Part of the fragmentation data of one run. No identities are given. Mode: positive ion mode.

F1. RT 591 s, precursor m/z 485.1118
485.1131=1.000;291.0759=0.142;396.8510=0.111;418.1688=0.107;401.8851=0.086;440.7700=0.083;240.8828=0.080;278.7780=0.080;367.2669=0.080;199.9040=0.073

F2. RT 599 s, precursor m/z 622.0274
622.0284=1.000;619.3722=0.265;289.9359=0.129;493.0016=0.113;479.5551=0.107;558.0156=0.107;354.9297=0.104;285.9579=0.087;540.0041=0.087;531.3302=0.084

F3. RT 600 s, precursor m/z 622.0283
622.0252=1.000;619.3487=0.193;285.9557=0.127;306.8570=0.096;476.0033=0.089;415.9695=0.079;230.9226=0.076;477.9457=0.076;398.6902=0.071;548.0378=0.069

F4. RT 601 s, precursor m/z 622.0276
622.0294=1.000;619.3639=0.157;544.2839=0.097;605.4135=0.080;226.9153=0.077;424.1602=0.075;212.9093=0.068;112.8947=0.063;206.9685=0.063;268.9245=0.063

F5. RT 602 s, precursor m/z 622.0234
622.0264=1.000;289.9474=0.150;602.2100=0.115;619.3582=0.115;467.6679=0.108;573.9506=0.105;208.9877=0.102;415.9816=0.096;539.9989=0.083;158.9836=0.076

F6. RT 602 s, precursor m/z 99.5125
97.0099=1.000;78.0027=0.157;92.9451=0.153;98.0078=0.153;96.0146=0.140;88.0000=0.131;88.9003=0.052

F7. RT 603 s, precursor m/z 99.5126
88.0067=1.000;97.0106=0.888;79.0015=0.246;86.9989=0.179;96.9908=0.149

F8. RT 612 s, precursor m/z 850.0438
808.0035=1.000;850.0513=0.288;809.0097=0.183;447.1798=0.092;390.9625=0.070;675.9709=0.068;184.8589=0.066;391.9467=0.064;83.0208=0.062;251.9496=0.062

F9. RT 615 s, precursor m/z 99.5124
97.0103=1.000;96.0097=0.721;87.0028=0.385;98.0050=0.229;83.9974=0.205;74.9368=0.123

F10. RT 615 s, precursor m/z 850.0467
808.0005=1.000;850.0377=0.435;319.9408=0.100;676.9816=0.084;808.9878=0.084;227.9238=0.080;635.9687=0.065;482.7350=0.063;370.9745=0.061;677.9769=0.059

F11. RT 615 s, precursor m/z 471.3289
471.3253=1.000;402.7651=0.110;469.2897=0.099;329.7294=0.091;430.9063=0.080;427.8598=0.078;438.7906=0.078;244.2574=0.075;374.3502=0.067;339.8568=0.064

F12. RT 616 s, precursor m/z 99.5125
97.0088=1.000;98.0097=0.333;97.0279=0.278;89.0031=0.246;76.9326=0.198;96.0094=0.182;87.9979=0.167

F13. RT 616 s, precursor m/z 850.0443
808.0003=1.000;808.9974=0.293;563.9849=0.156;675.9741=0.148;655.9899=0.099;676.9669=0.094;588.6364=0.091;807.9246=0.091;328.9609=0.086;357.2911=0.083

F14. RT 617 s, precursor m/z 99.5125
97.0091=1.000;88.0066=0.298;89.0029=0.084;87.0018=0.080

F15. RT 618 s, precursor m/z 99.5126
97.0094=1.000;88.0043=0.504;98.0069=0.230;87.0070=0.155;93.0024=0.137

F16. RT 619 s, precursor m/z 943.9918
943.9873=1.000;393.0472=0.177;649.2548=0.147;828.5025=0.147;910.5240=0.129;618.6171=0.121;792.8180=0.121;871.2042=0.121;591.6047=0.112;715.5733=0.108

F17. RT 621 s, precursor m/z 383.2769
383.2735=1.000;348.8547=0.170;360.9853=0.162;298.9073=0.149;260.9203=0.137;295.8725=0.137;226.8983=0.120;335.8627=0.108;285.8896=0.091;302.8951=0.087

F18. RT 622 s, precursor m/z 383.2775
383.2794=1.000;325.9598=0.168;186.1370=0.103;341.1728=0.100;258.8718=0.097;282.8195=0.097;302.8184=0.097;172.1087=0.081;133.9735=0.074;152.9359=0.074

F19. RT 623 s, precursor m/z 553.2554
553.2576=1.000;537.0021=0.176;529.4352=0.092;528.9990=0.081;539.9951=0.081;161.0310=0.062;511.4092=0.062;402.7517=0.060;262.8855=0.056;529.0292=0.056

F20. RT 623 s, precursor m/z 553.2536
553.2556=1.000;536.9935=0.082;135.9726=0.066;527.9921=0.062;537.9890=0.045;482.7599=0.040;538.4860=0.040;117.9590=0.036;158.9712=0.035;493.7726=0.035

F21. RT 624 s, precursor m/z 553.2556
553.2532=1.000;528.9882=0.144;537.0078=0.138;537.4970=0.107;528.4987=0.067;527.9860=0.061;115.9660=0.058;538.9982=0.057;471.9818=0.055;538.0034=0.051

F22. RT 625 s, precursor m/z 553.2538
553.2574=1.000;537.0026=0.116;539.5005=0.109;528.4929=0.107;115.9635=0.090;527.9839=0.062;499.9175=0.055;424.9818=0.054;538.0023=0.053;235.9798=0.045

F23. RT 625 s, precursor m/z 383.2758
383.2780=1.000;338.3435=0.197;162.9105=0.111;184.8920=0.103;248.9152=0.098;371.1978=0.098;187.0275=0.094;326.8041=0.085;381.2648=0.085;158.9662=0.077

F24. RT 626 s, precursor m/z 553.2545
553.2585=1.000;536.9966=0.354;528.9865=0.236;338.6815=0.139;75.0313=0.131;328.9081=0.127;117.9538=0.122;247.9265=0.122;526.9819=0.122;530.7130=0.122

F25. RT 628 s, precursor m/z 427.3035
427.3011=1.000;284.8133=0.152;389.2147=0.119;287.7652=0.112;385.0082=0.106;397.2158=0.102;302.7919=0.099;407.3061=0.092;382.7620=0.089;424.7610=0.089

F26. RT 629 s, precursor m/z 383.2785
383.2820=1.000;378.7883=0.132;361.7547=0.128;334.9550=0.112;240.9615=0.101;176.9886=0.098;235.8820=0.091;80.9503=0.088;337.8455=0.084;138.9654=0.081

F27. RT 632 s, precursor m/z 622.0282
622.0294=1.000;619.3657=0.138;475.9847=0.118;295.8399=0.103;558.0005=0.094;456.6919=0.088;223.0296=0.082;470.7665=0.082;474.2748=0.082;433.7302=0.079

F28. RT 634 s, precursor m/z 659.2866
659.2908=1.000;615.9541=0.112;649.6028=0.100;521.7271=0.094;638.2881=0.091;83.0876=0.085;549.2690=0.085;549.5829=0.079;593.7408=0.079;589.8030=0.076

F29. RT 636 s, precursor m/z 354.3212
331.3033=1.000;313.2876=0.309;332.3061=0.274;326.8225=0.229;349.3067=0.199;75.0292=0.194;117.0732=0.194;221.1430=0.189;242.8521=0.144;352.3083=0.139

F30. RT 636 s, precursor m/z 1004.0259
943.9938=1.000;945.0004=0.444;87.0438=0.204;203.1206=0.196;923.3013=0.152;866.9961=0.141;945.9904=0.126;88.0460=0.104;319.2077=0.093;957.8167=0.093

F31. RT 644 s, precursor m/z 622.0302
622.0264=1.000;619.3925=0.121;83.0201=0.105;175.1318=0.073;233.1707=0.071;243.9438=0.071;478.8118=0.069;556.6705=0.069;540.0013=0.067;575.3679=0.067

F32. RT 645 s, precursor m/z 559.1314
559.1301=1.000;556.3871=0.035;83.0852=0.034;223.0628=0.033;557.4160=0.032;327.9515=0.031;180.9227=0.030;478.8975=0.028;280.2664=0.027;375.1091=0.027

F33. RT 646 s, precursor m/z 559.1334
559.1301=1.000;225.0444=0.057;556.4161=0.055;223.0647=0.049;470.8343=0.047;476.8294=0.038;363.2095=0.036;537.4930=0.036;289.8917=0.035;473.7666=0.035

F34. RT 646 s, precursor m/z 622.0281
622.0296=1.000;289.9454=0.154;204.1477=0.116;619.3828=0.113;175.1339=0.101;420.2256=0.096;577.0684=0.093;303.9550=0.084;233.1774=0.081;203.9869=0.078

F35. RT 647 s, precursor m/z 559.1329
559.1325=1.000;534.1549=0.046;447.7076=0.041;476.2998=0.037;83.0090=0.036;272.1830=0.036;472.0152=0.035;184.8836=0.034;322.9832=0.034;417.2808=0.034

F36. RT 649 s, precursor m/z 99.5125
97.0106=1.000;88.0054=0.545;92.9477=0.141;78.9988=0.132;98.0077=0.116

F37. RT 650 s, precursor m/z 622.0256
622.0249=1.000;117.0913=0.168;619.3660=0.111;616.7229=0.098;120.0237=0.091;336.9550=0.091;493.9656=0.091;233.1762=0.088;619.2700=0.086;167.0020=0.083

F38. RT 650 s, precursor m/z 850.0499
808.0005=1.000;850.0469=0.326;809.0126=0.148;675.9763=0.094;710.1262=0.070;87.0395=0.061;451.9521=0.061;563.9843=0.057;320.9247=0.055;228.9107=0.053

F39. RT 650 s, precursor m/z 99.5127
97.0082=1.000;88.0050=0.296;87.0059=0.125;88.0253=0.112;97.0701=0.112;74.9396=0.092;85.9439=0.062

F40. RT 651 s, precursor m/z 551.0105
527.9975=1.000;536.9937=0.894;133.9708=0.682;503.3103=0.591;125.9604=0.530;118.9689=0.500;483.8046=0.470;537.0308=0.455;540.9662=0.439;229.1406=0.424

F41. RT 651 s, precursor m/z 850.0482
808.0017=1.000;850.0524=0.413;809.0135=0.191;675.9784=0.175;158.9646=0.111;292.1998=0.083;146.9367=0.080;320.9160=0.078;587.7559=0.076;805.5562=0.064

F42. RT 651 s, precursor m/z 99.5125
97.0095=1.000;98.0087=0.291;88.0056=0.173;74.9392=0.127;78.9999=0.071

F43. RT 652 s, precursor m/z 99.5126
97.0091=1.000;88.0033=0.370;94.9455=0.116;98.0100=0.116;87.0047=0.094;92.9364=0.087;78.9994=0.083;78.0005=0.072;90.9463=0.065;74.9377=0.062

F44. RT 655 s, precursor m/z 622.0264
622.0308=1.000;619.3759=0.342;539.9948=0.155;153.9341=0.127;80.9238=0.102;601.7677=0.102;456.7267=0.099;284.8065=0.090;320.2897=0.084;330.7377=0.081

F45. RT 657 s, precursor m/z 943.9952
943.9949=1.000;203.1297=0.106;207.0580=0.077;195.0220=0.075;828.9979=0.070;351.0749=0.067;902.4229=0.067;407.1522=0.062;868.6279=0.062;269.0005=0.059

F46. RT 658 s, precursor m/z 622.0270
622.0277=1.000;619.3602=0.195;540.0151=0.176;475.9884=0.169;185.9470=0.153;82.9408=0.124;227.9608=0.107;184.8941=0.104;435.9698=0.094;250.9867=0.091

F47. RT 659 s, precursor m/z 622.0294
622.0294=1.000;619.3713=0.237;620.3596=0.158;540.0211=0.139;419.7564=0.136;619.1282=0.117;87.0430=0.092;477.9966=0.092;241.0423=0.089;274.9301=0.089

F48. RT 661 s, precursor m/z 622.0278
622.0293=1.000;619.3634=0.239;620.3727=0.164;117.0875=0.108;540.0092=0.094;269.9897=0.091;212.9060=0.086;190.8769=0.075;140.9568=0.073;209.0232=0.073

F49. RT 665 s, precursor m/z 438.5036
438.5030=1.000;370.7945=0.055;196.0595=0.037;226.2484=0.032;348.7949=0.031;373.1448=0.031;231.0700=0.029;304.9773=0.029;396.9571=0.026;244.2640=0.024

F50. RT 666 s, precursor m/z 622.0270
622.0330=1.000;619.3687=0.315;332.9617=0.127;504.7375=0.120;372.7778=0.116;521.1593=0.099;267.9329=0.096;350.7238=0.086;454.7785=0.086;540.0200=0.086

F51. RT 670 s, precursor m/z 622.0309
622.0302=1.000;619.3633=0.149;395.9632=0.119;278.0536=0.107;476.0058=0.098;526.6995=0.095;256.8087=0.089;426.7256=0.089;504.6574=0.083;168.9674=0.080

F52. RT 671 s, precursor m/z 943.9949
943.9877=1.000;353.0135=0.165;446.7274=0.143;171.0997=0.139;305.2487=0.139;902.4484=0.134;121.0275=0.121;809.4624=0.121;554.7313=0.104;162.9103=0.100

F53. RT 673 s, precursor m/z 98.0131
88.0054=1.000;98.0138=0.510

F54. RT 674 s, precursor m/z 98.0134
98.0164=1.000;88.0021=0.677;78.9942=0.446;74.9370=0.185

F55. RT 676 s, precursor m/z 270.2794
270.2763=1.000;215.1888=0.131;230.9756=0.084;117.9622=0.081;200.1126=0.077;230.0212=0.074;133.9909=0.071;193.1831=0.067;230.1283=0.057;252.2352=0.054

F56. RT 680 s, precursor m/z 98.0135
98.0146=1.000;88.0013=0.132

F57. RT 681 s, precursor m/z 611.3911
611.3909=1.000;87.0438=0.209;608.9106=0.156;609.4135=0.124;200.1224=0.032;298.8730=0.028;229.1424=0.025;515.3201=0.023;588.8752=0.023;145.0921=0.021

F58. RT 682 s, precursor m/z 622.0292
622.0271=1.000;620.3776=0.202;619.3657=0.180;540.0078=0.132;162.9071=0.120;515.3243=0.117;207.8795=0.110;524.9229=0.107;458.7744=0.104;619.3134=0.101

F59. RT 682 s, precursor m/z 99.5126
97.0102=1.000;88.0053=0.312;74.9389=0.082;93.9524=0.082;80.9299=0.067

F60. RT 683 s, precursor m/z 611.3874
611.3904=1.000;608.9095=0.129;609.4208=0.080;87.0460=0.079;608.8406=0.039;484.3298=0.037;145.0869=0.035;203.1326=0.035;287.1777=0.034;588.3852=0.031

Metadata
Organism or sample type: Mus musculus
Mass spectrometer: maXis
Sample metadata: material: urine; treatment: poly I:C, Streptococcus
Study: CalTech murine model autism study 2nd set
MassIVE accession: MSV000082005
